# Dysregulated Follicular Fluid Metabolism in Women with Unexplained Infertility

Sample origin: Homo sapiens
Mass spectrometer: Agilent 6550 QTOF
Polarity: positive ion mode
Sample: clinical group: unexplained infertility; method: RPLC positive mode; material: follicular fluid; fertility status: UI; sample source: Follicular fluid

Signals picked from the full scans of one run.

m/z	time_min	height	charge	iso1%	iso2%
316.0087	3.10	9.3e2	-	-	-
216.1559	3.10	8.8e2	-	-	-
368.7130	3.10	8.6e2	-	-	-
253.1343	3.10	6.6e2	-	-	-
306.7608	3.10	6.1e2	-	-	-
136.9630	3.10	4.8e2	-	-	-
275.1065	3.16	3.1e3	1	20	-
192.0270	3.16	1.2e3	-	-	-
189.0173	3.16	9.2e2	-	-	-
112.1105	3.16	8.7e2	-	-	-
318.1860	3.16	7.9e2	-	-	-
243.9219	3.16	5.3e2	-	-	-
248.8029	3.16	5.2e2	-	-	-
133.9683	3.23	9.6e2	-	-	-
145.9637	3.23	8.8e2	-	-	-
426.6709	3.23	5.5e2	-	-	-
137.1297	3.23	5.5e2	-	-	-
134.9673	3.27	3.9e3	-	-	-
184.1663	3.27	2.7e3	-	-	-
201.1339	3.27	8.6e2	-	-	-
192.9263	3.27	7.5e2	-	-	-
310.9391	3.27	6.9e2	-	-	-
165.0285	3.33	7.9e3	1	9	-
277.1204	3.33	1.0e3	-	-	-
232.0372	3.33	9.9e2	-	-	-
376.8933	3.33	7.6e2	-	-	-
240.0250	3.33	6.3e2	-	-	-
230.1365	3.33	5.9e2	-	-	-
200.9985	3.33	5.2e2	-	-	-
127.1204	3.38	1.3e3	-	-	-
187.0082	3.38	1.3e3	-	-	-
204.0046	3.38	1.1e3	-	-	-
172.9534	3.38	7.2e2	-	-	-
152.0137	3.38	5.1e2	-	-	-
142.0836	3.42	1.0e4	-	-	-
246.1835	3.42	1.6e3	-	-	-
190.9290	3.42	1.3e3	-	-	-
124.1174	3.42	8.6e2	-	-	-
310.7555	3.42	7.1e2	-	-	-
452.8751	3.42	6.1e2	-	-	-
239.9707	3.42	4.6e2	-	-	-
132.8877	3.46	9.2e2	-	-	-
147.0205	3.46	8.7e2	-	-	-
439.3233	3.46	8.5e2	-	-	-
144.9794	3.46	5.8e2	-	-	-
118.9919	3.46	5.3e2	-	-	-
154.9876	3.53	2.0e3	-	-	-
269.1385	3.53	1.6e3	-	-	-
155.0381	3.53	1.0e3	-	-	-
263.1305	3.60	7.3e2	-	-	-
133.0406	3.60	6.8e2	-	-	-
258.0394	3.60	5.3e2	-	-	-
186.1459	3.63	3.1e3	-	-	-
144.0421	3.63	1.7e3	-	-	-
197.0290	3.63	8.7e2	-	-	-
120.0448	3.63	7.7e2	-	-	-
172.1650	3.63	7.4e2	-	-	-
245.1863	3.63	6.7e2	-	-	-
133.9832	3.63	6.2e2	-	-	-
117.0556	3.70	2.3e4	-	-	-
230.1821	3.70	3.8e3	-	-	-
250.1491	3.70	1.3e3	-	-	-
110.5394	3.70	1.0e3	-	-	-
251.0896	3.70	7.7e2	-	-	-
237.0332	3.70	7.3e2	-	-	-
209.0517	3.70	6.7e2	-	-	-
143.0706	3.77	1.9e4	-	-	-
115.0522	3.77	1.8e4	-	-	-
142.0625	3.77	1.1e4	-	-	-
160.0732	3.77	6.2e3	-	-	-
168.1100	3.77	5.2e3	-	-	-
161.0732	3.77	1.3e3	-	-	-
132.0430	3.77	1.1e3	-	-	-
366.7152	3.77	9.7e2	-	-	-
226.1020	3.88	1.8e3	-	-	-
247.0311	3.88	1.5e3	-	-	-
217.0179	3.88	1.0e3	-	-	-
126.0892	3.94	5.0e3	-	-	-
202.1052	3.94	2.0e3	-	-	-
252.0861	3.94	1.8e3	-	-	-
137.0211	3.94	1.6e3	-	-	-
189.0336	3.94	1.2e3	-	-	-
192.0115	3.94	9.9e2	-	-	-
112.0742	3.99	1.5e4	-	-	-
183.1456	3.99	3.0e3	-	-	-
199.0921	3.99	1.8e3	-	-	-
214.1042	3.99	1.5e3	-	-	-
249.1442	4.06	1.4e4	1	15	-
218.1709	4.06	1.3e4	1	15	-
289.1213	4.06	1.1e4	1	13	-
203.0811	4.06	4.9e3	-	-	-
376.2272	4.06	4.9e3	-	-	-
330.1136	4.06	3.2e3	-	-	-
159.0627	4.06	2.7e3	-	-	-
260.1442	4.06	2.5e3	-	-	-
173.0742	4.06	2.5e3	-	-	-
178.0881	4.06	2.5e3	-	-	-
264.1309	4.06	2.4e3	-	-	-
352.2277	4.06	2.1e3	-	-	-
211.0431	4.06	1.7e3	-	-	-
